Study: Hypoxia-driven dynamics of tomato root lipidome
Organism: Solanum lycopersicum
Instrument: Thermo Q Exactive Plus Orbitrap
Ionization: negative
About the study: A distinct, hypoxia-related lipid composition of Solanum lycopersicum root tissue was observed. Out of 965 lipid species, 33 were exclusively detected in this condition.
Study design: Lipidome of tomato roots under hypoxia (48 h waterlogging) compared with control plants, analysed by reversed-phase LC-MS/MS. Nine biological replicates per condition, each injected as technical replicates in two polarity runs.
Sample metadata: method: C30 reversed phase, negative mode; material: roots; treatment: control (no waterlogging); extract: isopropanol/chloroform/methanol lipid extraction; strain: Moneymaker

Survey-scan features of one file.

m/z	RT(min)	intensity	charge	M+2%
248.9601	28.67	8.9e6	1	-
271.0159	28.67	2.7e6	1	-
197.9624	28.67	2.5e6	-	-
115.9193	28.88	2.8e6	-	-
113.9875	29.08	6.5e5	-	-
115.9193	29.09	2.5e6	-	-
134.8934	29.27	6.5e5	-	-
115.9193	29.29	2.5e6	-	-
100.9321	29.29	6.1e5	-	-
134.8934	29.55	6.7e5	-	-
134.8934	29.65	6.7e5	-	-
115.9193	29.72	2.1e6	-	-
115.9193	29.95	2.2e6	-	-
208.8481	29.95	4.9e5	-	-
134.8934	29.98	6.9e5	-	-
115.9193	30.09	2.0e6	-	-
209.8492	30.26	6.3e5	-	-
206.8501	30.26	6.1e5	-	-
134.8934	30.26	5.7e5	-	-
210.8483	30.37	6.4e5	-	-
115.9193	30.39	2.0e6	-	-
134.8934	30.39	5.6e5	-	-
212.8490	30.49	9.1e5	-	-
113.9875	30.49	6.6e5	-	-
199.8043	30.55	8.7e5	-	-
195.8101	30.61	1.4e6	-	-
100.9321	30.61	5.0e5	-	-
134.8934	30.68	5.2e5	-	-
197.8072	30.74	1.8e6	1	-
115.9193	30.83	2.3e6	-	-
113.9875	30.90	6.7e5	-	-
113.9875	31.01	7.2e5	-	-
115.9193	31.05	2.5e6	-	-
134.8933	31.05	5.5e5	-	-
134.8933	31.49	5.9e5	-	-
113.9875	31.56	7.7e5	-	-
115.9193	31.66	3.1e6	-	-
100.9321	31.66	8.3e5	-	-
134.8934	31.66	7.1e5	-	-
290.8656	31.66	6.9e5	-	-
134.8934	32.24	6.0e5	-	-
115.9193	32.27	3.1e6	-	-
115.9193	32.44	3.0e6	-	-
134.8934	32.44	6.1e5	-	-
115.9193	32.57	2.8e6	-	-
134.8936	32.62	5.2e5	-	-
113.9875	32.80	7.6e5	-	-
115.9193	32.83	3.1e6	-	-
113.9875	33.85	7.7e5	-	-
112.9842	33.94	3.5e7	-	-
115.9193	33.94	3.1e6	1	-
115.9193	34.07	3.0e6	-	-
115.9193	34.30	2.9e6	-	-
113.9875	34.30	7.5e5	-	-
100.9323	34.34	6.6e5	-	-
115.9193	34.41	3.1e6	-	-
134.8934	34.41	5.5e5	-	-
115.9193	34.81	2.9e6	-	-
113.9875	35.05	7.2e5	-	-
115.9193	35.08	2.9e6	-	-
115.9193	35.50	2.8e6	-	-
113.9875	35.50	7.0e5	-	-
115.9193	35.56	2.9e6	-	-
115.9193	35.64	3.0e6	-	-
113.9875	35.64	7.6e5	-	-
115.9193	35.88	2.7e6	-	-
113.9875	35.92	7.5e5	-	-
115.9193	35.99	2.8e6	-	-
113.9875	36.13	7.3e5	-	-
115.9193	36.19	3.0e6	-	-
100.9323	36.20	6.4e5	-	-
115.9193	36.36	3.1e6	-	-
384.9353	36.36	6.0e5	-	-
115.9193	36.78	2.9e6	1	-
115.9193	36.84	2.9e6	-	-
100.9321	36.84	7.7e5	-	-
115.9193	37.00	3.0e6	-	-
113.9875	37.00	7.7e5	-	-
113.9875	37.38	7.4e5	-	-
100.9323	37.38	6.6e5	-	-
113.9875	37.52	7.3e5	-	-
115.9193	37.58	2.8e6	-	-
113.9875	37.97	7.3e5	-	-
113.9875	38.18	7.4e5	-	-
113.9875	38.35	7.1e5	-	-
231.9313	38.35	5.3e5	-	-
115.9193	38.37	7.8e6	-	-
144.9222	38.37	7.5e6	-	-
117.9349	38.37	8.9e5	-	-
236.9299	38.37	7.0e5	1	-
180.9721	38.40	1.8e6	-	-
316.9478	38.40	5.5e5	-	-
114.9326	38.40	5.0e5	-	-
116.9271	38.42	1.3e7	-	-
117.9349	38.45	1.2e6	-	-
222.8777	38.50	1.0e6	1	-
219.8781	38.50	6.7e5	-	-
220.8769	38.50	6.6e5	-	-
216.8790	38.50	5.6e5	-	-
115.9193	38.53	1.4e7	1	11
100.9321	38.53	3.3e6	-	-
160.9173	38.53	1.1e6	1	3
159.9745	38.53	7.7e5	1	-
259.9006	38.53	6.2e5	-	-
133.9223	38.53	6.1e5	-	-
258.9007	38.56	2.8e6	-	-
200.8581	38.56	1.2e6	-	-
113.9248	38.56	7.3e5	-	-
133.9223	38.60	5.7e5	-	-
144.9222	38.67	1.4e7	-	-
149.9357	38.67	9.9e5	-	-
133.9223	38.80	5.0e5	-	-
113.9249	38.86	6.2e5	-	-
144.9222	38.95	1.2e7	-	-
113.9249	39.02	5.6e5	-	-
144.9222	39.13	1.2e7	-	-
113.9248	39.13	6.0e5	-	-
113.9248	39.28	5.5e5	-	-
113.9248	39.32	5.2e5	-	-
100.9321	39.33	2.2e6	-	-
113.9248	39.36	5.1e5	-	-
100.9321	39.37	2.0e6	-	-
100.9321	39.45	2.1e6	-	-
144.9222	39.50	1.0e7	-	-
113.9249	39.50	4.9e5	-	-
113.9249	39.60	4.9e5	-	-
144.9222	39.62	1.1e7	-	-
116.9271	39.62	5.4e6	-	-
100.9321	39.62	2.1e6	-	-
144.9222	39.65	1.1e7	-	-
115.9193	39.65	1.1e7	-	-
113.9249	39.65	5.4e5	-	-
100.9321	39.80	1.8e6	-	-
144.9222	39.84	1.1e7	-	-
100.9321	39.94	1.9e6	-	-
100.9321	39.97	2.0e6	-	-
113.9248	39.97	4.9e5	-	-
100.9321	40.05	2.0e6	-	-
113.9249	40.06	4.9e5	-	-
100.9321	40.08	1.8e6	-	-
100.9321	40.25	2.1e6	-	-
113.9248	40.25	5.0e5	-	-
113.9248	40.31	4.8e5	-	-
144.9222	40.32	1.1e7	-	-
100.9321	40.32	2.1e6	-	-
149.9357	40.32	8.7e5	-	-
113.9248	40.42	5.0e5	-	-
149.9357	40.58	8.0e5	-	-
113.9248	40.58	5.1e5	-	-
113.9250	40.74	4.9e5	-	-
100.9321	40.75	2.1e6	-	-
113.9248	40.79	5.0e5	-	-
113.9248	40.88	4.9e5	-	-
100.9321	40.91	2.0e6	-	-
